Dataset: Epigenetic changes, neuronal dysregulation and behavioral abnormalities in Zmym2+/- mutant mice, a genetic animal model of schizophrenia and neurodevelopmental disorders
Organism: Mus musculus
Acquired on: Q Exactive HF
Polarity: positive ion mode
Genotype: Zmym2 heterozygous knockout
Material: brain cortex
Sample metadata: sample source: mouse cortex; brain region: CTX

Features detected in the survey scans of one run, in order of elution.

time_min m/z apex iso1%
5.02 119.036 3.6e5 -
5.03 401.130 7.3e5 18
5.03 271.092 1.2e6 13
5.04 270.085 1.5e6 -
5.04 123.092 5.6e5 -
5.04 134.290 2.5e5 -
5.04 269.081 8.4e5 -
5.05 196.170 9.8e5 -
5.05 313.125 4.9e5 -
5.06 100.076 2.2e6 8
5.07 314.146 6.3e5 17
5.07 269.107 2.8e5 -
5.08 147.076 2.9e5 -
5.09 559.151 2.0e6 -
5.10 136.062 1.3e6 -
5.11 138.043 1.5e6 -
5.11 159.028 1.1e6 -
5.11 123.056 9.1e5 -
5.11 136.062 1.6e6 -
5.13 136.062 2.5e6 3
5.14 238.165 5.8e5 -
5.14 124.087 1.9e6 -
5.15 136.062 3.5e6 -
5.15 153.066 2.7e6 8
5.15 536.185 7.6e5 -
5.15 213.114 2.9e5 -
5.15 100.076 2.4e6 -
5.15 144.982 5.3e5 -
5.15 114.092 3.0e5 -
5.16 404.142 2.5e6 16
5.16 269.101 1.2e6 -
5.16 123.056 9.2e5 -
5.16 124.087 1.8e6 -
5.17 140.107 5.3e5 -
5.17 136.062 3.2e6 -
5.17 196.170 1.0e6 -
5.19 144.982 7.2e5 -
5.19 114.092 2.9e5 -
5.20 144.982 8.8e5 -
5.20 272.150 6.4e5 -
5.21 125.071 2.4e6 7
5.21 100.076 2.3e6 -
5.21 114.066 3.3e5 -
5.21 196.170 1.0e6 -
5.21 137.043 3.5e5 -
5.22 175.002 5.4e5 -
5.22 168.066 3.2e5 12
5.22 100.076 2.3e6 -
5.22 198.185 1.9e6 -
5.22 123.056 9.6e5 -
5.22 560.154 4.1e5 -
5.22 288.253 3.8e5 -
5.22 86.060 2.4e5 -
5.23 124.087 1.8e6 -
5.23 118.065 4.7e5 -
5.23 575.125 3.2e5 -
5.23 295.066 3.1e5 -
5.23 144.982 1.1e6 -
5.24 146.980 5.3e5 -
5.24 108.081 2.9e5 -
5.24 124.087 1.7e6 -
5.25 147.076 3.4e5 -
5.25 159.028 2.9e6 6
5.25 292.073 4.1e5 9
5.26 124.087 1.7e6 -
5.27 158.027 7.9e5 -
5.27 300.201 2.8e6 -
5.27 307.044 2.4e6 11
5.27 100.076 2.3e6 -
5.27 175.002 8.7e5 -
5.27 427.108 6.7e5 -
5.27 186.222 4.4e5 -
5.27 148.060 4.2e5 -
5.27 263.074 3.6e5 -
5.27 257.074 2.4e5 -
5.28 301.205 3.5e5 12
5.29 159.028 2.7e6 -
5.29 283.175 1.2e6 -
5.29 522.597 2.4e5 45
5.29 125.071 2.7e6 -
5.29 186.222 4.7e5 -
5.30 159.028 2.7e6 -
5.30 123.056 1.1e6 7
5.30 146.980 7.5e5 -
5.30 132.077 3.3e5 -
5.30 114.092 2.7e5 -
5.30 182.985 4.0e5 -
5.31 494.566 5.5e5 32
5.31 136.062 3.8e5 -
5.31 123.056 9.9e5 -
5.31 118.086 3.3e5 -
5.31 130.050 2.8e5 -
5.32 146.980 7.8e5 -
5.32 223.988 2.3e5 -
5.32 86.060 2.8e5 -
5.33 144.982 1.7e6 5
5.34 148.060 4.9e5 -
5.34 574.161 3.2e5 21
5.34 182.985 3.7e5 -
5.34 466.534 3.0e5 33
